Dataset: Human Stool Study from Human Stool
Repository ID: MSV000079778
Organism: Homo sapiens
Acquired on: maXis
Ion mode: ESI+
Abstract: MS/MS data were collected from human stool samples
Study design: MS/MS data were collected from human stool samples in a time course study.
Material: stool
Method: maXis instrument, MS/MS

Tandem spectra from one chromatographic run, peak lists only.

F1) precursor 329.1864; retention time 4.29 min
MAJOR (25-100%): [327.6798, 133.0836, 144.0725, 286.0630, 102.0657, 150.0973, 319.1807, 131.0696, 148.0586, 167.0831]

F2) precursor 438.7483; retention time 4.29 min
MAJOR (25-100%): [438.7502, 429.7418]
MODERATE (5-25%): [387.2151, 430.2466, 387.7181, 189.0811, 311.1609, 432.7577, 359.6698, 430.7510]

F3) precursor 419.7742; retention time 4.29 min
MAJOR (25-100%): [198.1377, 255.1595, 176.1058, 150.0914, 261.1591, 202.1230]
MODERATE (5-25%): [157.0978, 98.0602, 287.1752, 242.1499]

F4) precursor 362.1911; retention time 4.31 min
MAJOR (25-100%): [362.1902, 359.6828, 150.0906]
MODERATE (5-25%): [176.1056, 157.0977, 360.1854, 177.1114, 133.0864, 185.1302, 199.1478]

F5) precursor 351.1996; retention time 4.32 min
MAJOR (25-100%): [133.0855, 177.1128]
MODERATE (5-25%): [144.0746, 221.1388, 175.0939, 102.0689, 136.0764, 261.1222, 288.2052, 331.1706]

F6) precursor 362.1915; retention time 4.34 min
MAJOR (25-100%): [362.1912, 176.1057, 199.1469, 150.0909, 157.1000, 202.1221, 143.0840, 359.6805, 185.1273, 124.0740]

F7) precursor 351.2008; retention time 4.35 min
MAJOR (25-100%): [177.1126, 133.0846, 144.0776, 196.0961, 287.1499, 166.0827, 191.0799, 173.0744, 221.1372, 331.1645]

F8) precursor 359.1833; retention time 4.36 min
MAJOR (25-100%): [359.1834, 277.0956, 218.0980, 189.0426, 337.1700, 233.0693, 251.0796, 145.0146, 133.0852]
MODERATE (5-25%): [240.1102]

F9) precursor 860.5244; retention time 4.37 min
MAJOR (25-100%): [860.5245]
MINOR (0-5%): [494.2803, 155.0705, 505.0152, 565.7335, 726.4873, 266.1172, 644.0098, 502.5747, 698.6896]

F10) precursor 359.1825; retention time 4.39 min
MAJOR (25-100%): [359.1832, 189.0417, 233.0688, 277.0939, 196.0835, 207.0562, 337.1651, 218.1000]
MODERATE (5-25%): [251.0766, 161.0659]

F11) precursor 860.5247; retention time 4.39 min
MAJOR (25-100%): [860.5248]
MINOR (0-5%): [494.2851, 858.5293, 438.7578, 858.4869, 439.2450, 129.0702, 502.7662, 582.3973, 261.1642]

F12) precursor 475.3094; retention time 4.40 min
MAJOR (25-100%): [211.1454, 255.1594, 268.1682, 242.1510, 296.1976, 261.1602, 176.1078, 235.1452, 254.1740, 310.6917]

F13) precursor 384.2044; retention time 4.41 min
MAJOR (25-100%): [384.2041]
MODERATE (5-25%): [374.2065, 374.7091, 145.0168, 381.6989, 382.1917, 177.1120, 196.0841, 340.6847, 133.0854]

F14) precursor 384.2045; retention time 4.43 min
MAJOR (25-100%): [384.2035]
MODERATE (5-25%): [381.6938, 374.2063, 133.0854, 189.0388, 166.0868, 177.1112]
MINOR (0-5%): [251.0793, 374.7119, 262.1242]

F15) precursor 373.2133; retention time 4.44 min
MAJOR (25-100%): [177.1101, 133.0847, 217.1042, 144.0762, 221.1363, 347.1631, 120.0785, 110.0707]
MODERATE (5-25%): [178.1110, 287.1450]

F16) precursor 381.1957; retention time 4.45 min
MAJOR (25-100%): [381.1949, 233.0686, 277.0975, 374.2086, 359.1843, 189.0441, 218.0997, 174.0714, 177.1133, 240.1113]

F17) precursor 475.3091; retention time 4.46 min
MAJOR (25-100%): [255.1601, 268.1667, 211.1455, 254.1732, 261.1588, 176.1070, 242.1519, 310.6943, 287.1749, 296.1977]

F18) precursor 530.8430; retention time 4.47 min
MAJOR (25-100%): [255.1588, 309.2054, 309.7081, 268.1666, 323.7018, 310.6940, 224.1533, 281.1735, 267.1816, 287.1744]

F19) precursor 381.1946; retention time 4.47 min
MAJOR (25-100%): [381.1950, 233.0697, 359.1820, 277.0973, 189.0439, 133.0841, 177.1152, 207.0517, 240.1101, 365.1466]

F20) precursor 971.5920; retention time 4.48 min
MAJOR (25-100%): [971.5928]
MINOR (0-5%): [550.3126, 495.7974, 801.7859, 673.4805, 241.1445, 549.8612, 103.0823, 739.4779, 217.0885]

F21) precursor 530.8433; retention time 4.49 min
MAJOR (25-100%): [309.2058, 255.1586, 268.1667, 323.7008, 309.7077, 267.1832, 242.1504, 310.6943, 287.1750, 324.2030]

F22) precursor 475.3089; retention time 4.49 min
MAJOR (25-100%): [268.1677, 255.1601, 211.1453, 254.1738, 261.1598, 310.6927, 242.1523, 150.0905, 176.1058, 287.1740]

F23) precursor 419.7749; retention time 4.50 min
MAJOR (25-100%): [198.1377, 255.1588, 176.1069, 261.1575, 157.0987, 202.1211, 170.1048, 150.0910, 242.1520, 124.0760]

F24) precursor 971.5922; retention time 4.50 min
MAJOR (25-100%): [971.5917]
MINOR (0-5%): [549.8087, 494.2890, 550.3058, 655.3072, 143.0703, 932.5975, 549.9124, 860.5038, 273.1508]

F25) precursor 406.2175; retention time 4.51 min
MAJOR (25-100%): [406.2174]
MODERATE (5-25%): [177.1116, 404.2072, 233.0671, 403.7163]
MINOR (0-5%): [404.7118, 403.2061, 133.0852, 145.0177, 196.0851]

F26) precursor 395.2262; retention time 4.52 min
MAJOR (25-100%): [133.0846, 177.1110, 272.1292, 351.1674, 144.0753, 190.0881]
MODERATE (5-25%): [166.0855, 331.1758, 221.1383, 199.0929]

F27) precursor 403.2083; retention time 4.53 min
MAJOR (25-100%): [403.2071, 233.0709, 251.0785, 177.1117]
MODERATE (5-25%): [133.0855, 365.1490, 196.0859, 277.0939, 321.1236, 381.6974]

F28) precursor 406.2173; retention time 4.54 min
MAJOR (25-100%): [406.2162]
MODERATE (5-25%): [403.7108, 233.0716, 177.1147, 403.2114, 207.0513, 240.1109, 133.0840, 277.1019, 144.0768]

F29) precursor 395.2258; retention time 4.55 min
MAJOR (25-100%): [133.0860, 272.1268, 177.1115, 190.0883, 164.0667, 221.1379, 351.1680, 144.0761, 393.2093]
MODERATE (5-25%): [375.1974]

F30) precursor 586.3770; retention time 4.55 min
MAJOR (25-100%): [322.2132, 255.1597, 364.7392, 323.7007, 242.1507, 310.6927, 297.6842, 322.7154, 268.1664, 365.2409]

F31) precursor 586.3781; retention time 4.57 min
MAJOR (25-100%): [322.2130, 255.1591, 322.7149, 364.7397, 310.6932, 323.7017, 268.1677, 365.2391, 379.2336, 242.1514]

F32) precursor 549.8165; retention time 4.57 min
MAJOR (25-100%): [549.8166]
MODERATE (5-25%): [540.8082]
MINOR (0-5%): [507.2844, 541.3149, 427.7240, 498.7877, 413.7350, 320.1947, 335.2012, 507.7726]

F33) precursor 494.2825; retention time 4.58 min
MAJOR (25-100%): [494.2827, 485.2758]
MODERATE (5-25%): [485.7756, 451.7611, 313.2036, 486.2884, 442.7485, 443.2623, 189.0848, 355.1300]

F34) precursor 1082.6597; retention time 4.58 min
MAJOR (25-100%): [1082.6631]
MINOR (0-5%): [1043.6647, 702.7567, 558.3068, 637.2224, 800.3514, 844.1913, 975.0190, 550.8195, 235.1233]

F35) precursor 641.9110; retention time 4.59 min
MAJOR (25-100%): [310.6942, 377.7461, 255.1588, 323.6981, 378.2488, 268.1666, 324.2040, 335.2213, 242.1510, 297.6845]

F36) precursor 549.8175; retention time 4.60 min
MAJOR (25-100%): [549.8165]
MODERATE (5-25%): [540.8110, 541.3099]
MINOR (0-5%): [507.7974, 233.1603, 498.2789, 507.2902, 543.3240, 211.1174, 209.1249]

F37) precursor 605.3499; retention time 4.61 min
MAJOR (25-100%): [605.3508]
MODERATE (5-25%): [596.3517]
MINOR (0-5%): [375.7330, 596.8325, 215.1326, 563.3182, 390.2293, 588.3711, 306.1762, 339.2252]

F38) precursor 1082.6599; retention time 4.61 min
MAJOR (25-100%): [1082.6614]
MINOR (0-5%): [1043.6859, 549.8213, 553.3463, 734.3624, 633.6296, 771.2495, 1028.8472, 382.1810, 494.7846]

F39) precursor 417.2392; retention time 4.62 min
MAJOR (25-100%): [133.0863, 177.1098, 198.1376, 176.1075, 202.1209, 144.0743, 159.0918, 170.1083, 255.1550, 155.1021]

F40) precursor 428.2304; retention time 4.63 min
MAJOR (25-100%): [428.2304]
MODERATE (5-25%): [177.1109, 425.7263, 425.2144, 251.0797, 150.0888, 176.1042, 426.2201]
MINOR (0-5%): [233.0648, 207.0462]

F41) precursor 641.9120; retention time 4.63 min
MAJOR (25-100%): [377.7487, 255.1585, 310.6936, 378.2487, 379.2360, 242.1514, 323.7011, 335.2208, 366.2285, 297.6852]

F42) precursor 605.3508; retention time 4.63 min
MAJOR (25-100%): [605.3508]
MODERATE (5-25%): [562.8252, 563.3317]
MINOR (0-5%): [333.2032, 563.8203, 341.2347, 145.0962, 313.2003, 335.1949, 266.1489]

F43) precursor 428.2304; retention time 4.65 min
MAJOR (25-100%): [428.2284]
MODERATE (5-25%): [414.3339, 425.7235, 255.1561, 425.2147, 133.0845, 136.0797, 129.1046, 157.1344, 150.0932]

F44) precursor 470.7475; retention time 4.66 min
MAJOR (25-100%): [470.7446, 461.7410, 462.2430, 162.1283, 432.3441]
MODERATE (5-25%): [462.7430, 433.3469, 467.1434, 140.1088, 452.7321]

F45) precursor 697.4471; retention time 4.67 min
MAJOR (25-100%): [390.7570, 310.6930, 366.2271, 323.7010, 433.2809, 366.7288, 391.2538, 434.7708, 242.1522, 255.1606]

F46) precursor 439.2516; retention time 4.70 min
MAJOR (25-100%): [133.0860, 177.1129, 331.1758, 144.0776, 221.1361, 130.0518, 259.1176, 360.1902, 187.0914, 302.8266]

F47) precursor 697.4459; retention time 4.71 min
MAJOR (25-100%): [433.2806, 297.6850, 255.1595, 433.7833, 390.7551, 311.1944, 310.6938, 434.7717, 379.2372, 323.7004]

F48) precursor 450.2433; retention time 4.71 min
MAJOR (25-100%): [450.2436]
MODERATE (5-25%): [133.0870, 120.0819, 207.0514, 447.2366, 447.7314, 186.0912, 177.1123, 448.7318, 233.0688]

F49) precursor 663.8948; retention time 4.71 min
MAJOR (25-100%): [663.8942, 660.8872, 661.3856, 661.8878]
MODERATE (5-25%): [662.3855, 346.2145, 308.6819, 266.1567, 622.0267]
MINOR (0-5%): [292.1289]

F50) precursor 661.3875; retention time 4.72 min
MAJOR (25-100%): [661.3873]
MODERATE (5-25%): [389.2418, 334.6932, 136.0764, 473.7997, 308.6699, 335.1928, 377.2181, 233.1597, 346.2192]

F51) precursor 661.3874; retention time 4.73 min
MAJOR (25-100%): [661.3882]
MODERATE (5-25%): [431.2657, 445.7574]
MINOR (0-5%): [618.3649, 388.7395, 321.6845, 654.3960, 253.1392, 353.2262, 549.8245]

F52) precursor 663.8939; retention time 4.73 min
MAJOR (25-100%): [663.8940, 661.3884, 660.8848, 661.8867]
MODERATE (5-25%): [662.3896, 388.7382, 389.2382, 217.0797, 432.7456, 266.1534]

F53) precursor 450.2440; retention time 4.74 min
MAJOR (25-100%): [450.2430]
MODERATE (5-25%): [331.2132, 158.0852, 217.0975, 347.1664, 136.0777, 362.1470, 120.0808, 325.0566, 359.2416]

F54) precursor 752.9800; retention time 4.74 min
MAJOR (25-100%): [446.2902, 310.6942, 744.4754, 743.9769, 353.2207, 297.6865, 379.2347, 489.3152, 488.8167, 421.7626]

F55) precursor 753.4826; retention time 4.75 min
MAJOR (25-100%): [310.6957, 446.2869, 379.2349, 488.8202, 353.2205, 323.7006, 446.7899, 366.2286, 489.3169, 255.1626]

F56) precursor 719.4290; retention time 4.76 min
MAJOR (25-100%): [719.4289, 716.4195, 716.9207, 717.4224]
MODERATE (5-25%): [308.6848, 445.7538, 351.1958, 390.7294, 543.8162, 444.2729]

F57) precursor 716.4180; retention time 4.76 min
MAJOR (25-100%): [716.4186]
MODERATE (5-25%): [364.2102, 253.1429, 699.9261, 486.7928, 444.7743]
MINOR (0-5%): [308.6755, 401.7427, 229.1143, 419.7518]

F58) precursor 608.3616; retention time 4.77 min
MAJOR (25-100%): [605.8528, 608.3608, 605.3495, 606.3536]
MODERATE (5-25%): [563.3159, 344.1829, 249.1618, 596.3551, 253.1372, 390.2195]

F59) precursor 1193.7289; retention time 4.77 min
MAJOR (25-100%): [1193.7365]
MODERATE (5-25%): [661.3895, 661.3819, 663.8935, 987.8293]
MINOR (0-5%): [221.0961, 550.8225, 1190.5126, 605.8453, 155.0702]

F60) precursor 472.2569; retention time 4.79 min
MAJOR (25-100%): [472.2579]
MODERATE (5-25%): [469.7502, 469.2567, 144.0770, 156.0882, 255.1599, 326.1831, 169.1012, 470.2481, 176.1104]
